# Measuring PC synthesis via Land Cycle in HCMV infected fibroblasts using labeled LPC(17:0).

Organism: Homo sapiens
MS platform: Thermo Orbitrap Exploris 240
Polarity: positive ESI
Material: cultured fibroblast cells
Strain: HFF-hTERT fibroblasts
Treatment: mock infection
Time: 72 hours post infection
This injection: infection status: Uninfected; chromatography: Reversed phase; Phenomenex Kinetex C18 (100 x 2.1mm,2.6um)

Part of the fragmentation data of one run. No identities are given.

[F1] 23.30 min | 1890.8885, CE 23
Major (over 10%): 196.704 203.774 203.827 208.363 241.418 384.646 450.899 467.656 579.513 600.528 1116.823 1468.963.

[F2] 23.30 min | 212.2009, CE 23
Major (over 10%): 54.019 67.678 78.783 86.594 91.379 123.489 132.445 133.500 143.869 195.288 212.201.

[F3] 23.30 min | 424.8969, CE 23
Major (over 10%): 72.097 142.995 145.985 178.176 308.972 356.849.

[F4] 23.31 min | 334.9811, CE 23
Major (over 10%): 60.661 89.122 136.043 141.340 227.243.

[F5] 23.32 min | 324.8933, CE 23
Major (over 10%): 51.896 78.883 192.247 202.066.

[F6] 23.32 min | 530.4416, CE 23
Major (over 10%): 70.951 113.064 176.080 375.231.

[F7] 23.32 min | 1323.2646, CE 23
Major (over 10%): 202.089 265.048 267.729 276.107 287.128 309.341 344.416 365.453 581.236.

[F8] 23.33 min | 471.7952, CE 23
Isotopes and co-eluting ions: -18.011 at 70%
Major (over 10%): 88.062 111.117 122.954 124.152 243.210 371.150 467.687.

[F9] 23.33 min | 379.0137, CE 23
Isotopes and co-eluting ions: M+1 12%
Major (over 10%): 59.069 60.983 100.109 138.067.

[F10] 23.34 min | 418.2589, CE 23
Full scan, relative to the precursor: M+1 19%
Major (over 10%): 58.048 161.195 232.033 410.481.

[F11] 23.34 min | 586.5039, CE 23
Major (over 10%): 67.004 212.920 241.144 532.682.

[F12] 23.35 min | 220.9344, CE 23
Major (over 10%): 53.936 81.087 90.977.

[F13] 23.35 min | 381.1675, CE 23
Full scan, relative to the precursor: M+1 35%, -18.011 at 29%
Major (over 10%): 202.066 381.167. Minor (up to 10%): 69.094 140.859 259.908.

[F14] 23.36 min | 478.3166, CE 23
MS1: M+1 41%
Major (over 10%): 79.046 150.824 213.002 445.274.

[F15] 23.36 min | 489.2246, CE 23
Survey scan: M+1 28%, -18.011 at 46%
Major (over 10%): 203.085 489.225. Minor (up to 10%): 84.023 103.091 155.828 160.067 216.113 371.036.

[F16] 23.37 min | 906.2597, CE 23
Major (over 10%): 257.107 322.968 355.071 360.094 402.989 429.089 479.907 484.559 748.190 840.756.

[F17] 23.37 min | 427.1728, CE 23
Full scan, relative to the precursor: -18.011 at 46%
Major (over 10%): 68.963 71.103 81.019 93.881 113.011 145.158 202.066 244.846 396.015 414.705 427.172.

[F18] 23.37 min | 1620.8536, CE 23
Major (over 10%): 202.089 356.062 380.683 725.750 727.049 857.813 1054.698 1384.543 1509.468.

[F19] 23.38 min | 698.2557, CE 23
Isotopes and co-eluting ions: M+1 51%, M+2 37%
Major (over 10%): 221.084 221.939 239.095 282.255 291.707 295.104 369.123 390.440 542.441.

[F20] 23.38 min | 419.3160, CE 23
Major (over 10%): 60.964 119.974 244.994 277.901 304.063 345.666 383.344.

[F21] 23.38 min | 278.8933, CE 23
Major (over 10%): 65.894 84.522 86.795 129.760 180.221 210.688.

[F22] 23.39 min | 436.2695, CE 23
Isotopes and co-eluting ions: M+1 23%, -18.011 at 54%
Major (over 10%): 69.042 166.033 223.970 240.063 258.871 270.149 295.986 297.085 309.161 326.120 361.146 384.718.

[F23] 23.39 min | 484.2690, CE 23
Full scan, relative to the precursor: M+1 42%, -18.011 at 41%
Major (over 10%): 52.972 60.019 104.098 164.081 203.085 208.136 232.016 251.804 335.138 354.259 484.274.

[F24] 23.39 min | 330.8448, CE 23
Major (over 10%): 115.966 149.973 216.027 221.116 233.761 241.117 249.103 307.707 323.130.

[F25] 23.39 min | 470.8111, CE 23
Major (over 10%): 65.062 141.961 202.089 314.778.

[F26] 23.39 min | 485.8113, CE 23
Major (over 10%): 70.927 151.040 202.089 203.874 301.024 371.174 378.061.

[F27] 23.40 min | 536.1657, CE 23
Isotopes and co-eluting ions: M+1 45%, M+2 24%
Major (over 10%): 63.052 135.864 144.854 173.153 239.887 281.051 299.062 408.281 415.038 503.107.

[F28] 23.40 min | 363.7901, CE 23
Major (over 10%): 91.030 146.953 154.969 198.249 204.883 257.720 292.028.

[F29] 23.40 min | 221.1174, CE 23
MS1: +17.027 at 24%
Major (over 10%): 90.977 221.117. Minor (up to 10%): 50.213 50.666 76.546 91.650 95.821 109.511 119.502 120.235 128.333 160.204.

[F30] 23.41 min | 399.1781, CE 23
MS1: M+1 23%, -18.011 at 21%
Major (over 10%): 399.178. Minor (up to 10%): 54.012 94.958 220.845.
